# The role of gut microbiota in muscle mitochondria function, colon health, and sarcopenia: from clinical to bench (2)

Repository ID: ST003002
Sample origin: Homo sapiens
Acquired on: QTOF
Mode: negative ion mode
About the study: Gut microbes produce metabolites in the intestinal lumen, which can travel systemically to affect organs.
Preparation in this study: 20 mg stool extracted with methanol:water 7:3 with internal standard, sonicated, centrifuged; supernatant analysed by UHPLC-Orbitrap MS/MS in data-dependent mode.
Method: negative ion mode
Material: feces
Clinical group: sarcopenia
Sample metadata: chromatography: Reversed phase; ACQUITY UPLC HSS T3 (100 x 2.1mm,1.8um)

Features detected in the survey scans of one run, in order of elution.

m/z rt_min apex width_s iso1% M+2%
141.868 7.66 3.2e2 4 - -
529.187 7.66 3.1e2 3 - -
553.206 7.67 4.4e2 3 - -
983.989 7.70 3.2e2 27 - -
768.861 7.71 3.1e2 9 - -
469.309 7.71 2.8e2 3 - -
542.368 7.72 3.1e2 2 - -
449.172 7.73 1.2e3 3 - -
59.015 7.73 8.5e2 5 - -
376.232 7.73 3.8e2 5 - -
349.214 7.74 4.6e2 3 - -
437.341 7.75 1.2e3 3 - -
499.330 7.75 8.2e2 4 48 -
436.246 7.75 4.2e2 4 - -
472.312 7.75 3.5e2 3 - -
137.892 7.75 2.6e2 4 - -
293.174 7.76 3.3e2 4 - -
284.931 7.76 2.8e2 3 - -
270.974 7.76 2.9e2 8 - -
193.816 7.76 2.8e2 4 - -
509.255 7.77 4.4e2 9 - -
493.357 7.78 1.1e3 3 - -
472.233 7.78 6.2e2 4 - -
548.093 7.78 5.8e2 3 - -
474.260 7.78 5.0e2 2 - -
556.349 7.78 3.9e2 2 - -
650.865 7.78 2.5e2 3 - -
447.310 7.79 1.1e3 6 - -
775.512 7.79 8.5e2 2 - -
494.360 7.79 6.0e2 4 - -
483.240 7.79 4.6e2 4 - -
483.287 7.79 3.8e2 5 - -
569.163 7.79 3.6e2 2 - -
160.935 7.79 3.0e2 6 - -
279.767 7.79 3.0e2 14 - -
469.256 7.80 6.4e2 4 - -
550.091 7.80 6.2e2 3 - -
513.286 7.80 2.6e2 3 - -
241.217 7.81 6.3e2 5 - -
445.211 7.81 3.7e2 3 - -
393.239 7.81 2.6e2 5 - -
571.293 7.82 5.8e2 5 - -
314.241 7.83 3.3e2 3 - -
451.212 7.84 3.5e2 6 - -
173.012 7.84 2.9e2 9 - -
513.252 7.85 3.8e2 5 - -
499.916 7.85 3.3e2 18 - -
450.260 7.85 3.2e2 2 - -
451.215 7.86 7.4e2 5 - -
171.104 7.86 2.9e2 7 - -
137.892 7.86 2.6e2 3 - -
425.245 7.86 1.2e3 3 29 38
452.264 7.86 8.3e2 3 - -
350.235 7.87 7.0e2 2 - -
227.165 7.88 1.2e3 48 - -
210.949 7.88 8.0e2 10 - -
497.293 7.88 7.5e2 14 - -
195.933 7.88 6.3e2 17 - -
209.903 7.88 3.3e2 2 - -
417.263 7.89 4.9e2 2 - -
194.927 7.89 3.8e2 17 - -
427.178 7.90 1.0e3 5 - -
211.946 7.90 8.5e2 10 - -
504.332 7.91 6.1e2 3 - -
198.907 7.91 4.1e2 17 - -
194.955 7.91 3.1e2 4 - -
243.790 7.93 5.3e2 32 - -
119.947 7.94 3.7e2 14 - -
277.769 7.96 3.5e2 13 - -
160.936 7.96 2.7e2 3 - -
172.884 7.96 4.8e2 33 - -
556.346 7.96 2.6e2 4 - -
770.862 7.97 2.5e2 8 - -
496.219 7.98 6.6e2 6 - -
536.229 7.99 7.0e2 5 - -
899.509 7.99 6.3e2 3 - -
520.264 7.99 6.2e2 5 - -
196.038 7.99 2.9e2 4 - -
501.256 8.00 4.7e2 4 - -
558.210 8.00 3.5e2 4 - -
391.284 8.01 4.0e2 3 - -
602.199 8.01 3.6e2 5 - -
78.959 8.01 3.1e2 5 - -
558.317 8.01 2.5e2 5 - -
247.893 8.01 2.3e2 5 - -
195.933 8.02 4.3e2 7 - -
160.935 8.03 2.7e2 2 - -
222.828 8.04 2.7e2 3 - -
197.906 8.05 1.1e3 25 - -
199.902 8.05 4.6e2 22 - -
178.834 8.06 3.7e2 9 - -
263.165 8.07 1.1e3 3 - -
299.141 8.07 3.9e2 3 - -
270.974 8.08 2.7e2 3 - -
538.327 8.09 4.2e2 8 - -
173.012 8.09 2.9e2 3 - -
499.308 8.11 8.3e2 8 - -
476.262 8.11 5.9e2 2 - -
495.366 8.11 5.5e2 3 - -
101.002 8.11 3.6e2 20 - -
244.199 8.11 3.5e2 7 - -
143.868 8.11 3.0e2 7 - -
325.200 8.11 2.9e2 3 - -
407.326 8.11 5.5e2 3 - -
473.286 8.11 5.4e2 2 - -
487.272 8.11 5.0e2 2 - -
552.125 8.11 4.5e2 2 - -
449.243 8.11 4.2e2 2 - -
471.323 8.11 4.2e2 2 - -
500.912 8.11 2.6e2 3 - -
523.362 8.12 3.0e2 4 - -
634.888 8.13 3.8e2 50 - -
284.932 8.13 2.5e2 4 - -
315.253 8.14 9.6e2 4 - -
558.209 8.14 3.4e2 4 - -
556.346 8.14 2.9e2 4 - -
542.369 8.14 2.6e2 4 - -
536.228 8.15 7.6e2 4 - -
899.511 8.15 7.0e2 3 - -
602.198 8.15 4.3e2 3 - -
557.313 8.16 1.0e3 7 31 -
375.216 8.16 9.5e2 4 - -
400.232 8.16 5.6e2 2 - -
501.256 8.16 3.8e2 2 - -
196.038 8.16 3.6e2 3 - -
496.219 8.16 5.7e2 5 - -
520.263 8.16 5.7e2 3 - -
524.241 8.17 4.2e2 4 - -
529.866 8.18 3.5e2 23 - -
571.292 8.19 6.7e2 5 - -
650.865 8.19 2.8e2 3 - -
176.837 8.20 3.4e2 2 - -
60.988 8.20 2.6e2 3 - -
183.175 8.20 5.0e2 42 - -
160.935 8.21 3.9e2 3 - -
450.261 8.21 3.3e2 3 - -
333.280 8.21 3.0e2 3 - -
309.206 8.21 2.9e2 2 - -
453.231 8.22 1.0e3 7 - -
195.933 8.22 5.7e2 4 - -
257.211 8.22 3.5e2 6 - -
145.865 8.22 2.9e2 3 - -
500.913 8.22 2.5e2 6 - -
225.926 8.23 1.0e3 5 - -
199.902 8.23 4.3e2 7 - -
199.170 8.23 3.6e2 7 - -
511.307 8.23 2.5e2 3 - -
540.222 8.24 3.0e2 4 - -
243.790 8.25 3.8e2 9 - -
285.207 8.25 4.8e2 2 - -
495.366 8.25 4.3e2 2 - -
471.323 8.25 4.2e2 2 - -
473.287 8.26 7.5e2 2 - -
277.769 8.26 3.1e2 6 - -
576.188 8.27 8.1e2 4 - -
511.233 8.27 5.1e2 3 - -
555.221 8.27 3.8e2 3 - -
552.125 8.28 1.2e3 4 29 95
768.861 8.28 3.4e2 16 - -
884.516 8.28 3.3e2 3 - -
495.330 8.28 3.0e2 2 - -
451.304 8.28 2.7e2 2 - -
216.880 8.29 9.6e2 3 - -
218.876 8.29 7.8e2 4 - -
573.194 8.29 6.7e2 4 - -
531.201 8.29 5.1e2 3 - -
172.884 8.29 4.3e2 10 - -
523.362 8.29 3.6e2 7 - -
216.855 8.29 3.4e2 3 - -
518.146 8.29 3.4e2 3 - -
477.228 8.29 3.2e2 5 - -
497.293 8.29 3.2e2 17 - -
145.865 8.29 2.8e2 2 - -
170.887 8.30 6.9e2 10 - -
516.149 8.30 5.6e2 4 - -
556.120 8.30 4.2e2 3 - -
143.868 8.30 3.8e2 8 - -
101.925 8.30 3.4e2 2 - -
539.244 8.30 2.7e2 3 - -
422.266 8.30 7.0e2 3 - -
451.240 8.30 4.4e2 4 - -
393.241 8.30 3.4e2 5 - -
983.989 8.32 4.1e2 31 - -
851.612 8.32 3.8e2 2 - -
132.900 8.33 9.8e2 9 - -
137.892 8.33 8.1e2 10 - -
597.177 8.34 4.5e2 3 - -
895.659 8.35 1.1e3 3 78 35
779.543 8.35 1.0e3 3 58 -
534.302 8.35 9.3e2 4 41 -
534.266 8.35 8.6e2 4 - -
494.294 8.35 5.9e2 5 - -
315.253 8.35 5.6e2 4 - -
503.261 8.35 5.1e2 3 - -
535.266 8.35 5.0e2 2 - -
498.324 8.35 5.0e2 3 - -
284.931 8.35 2.6e2 8 - -
435.330 8.35 1.1e3 4 - -
171.139 8.35 5.6e2 5 - -
474.246 8.35 3.7e2 2 - -
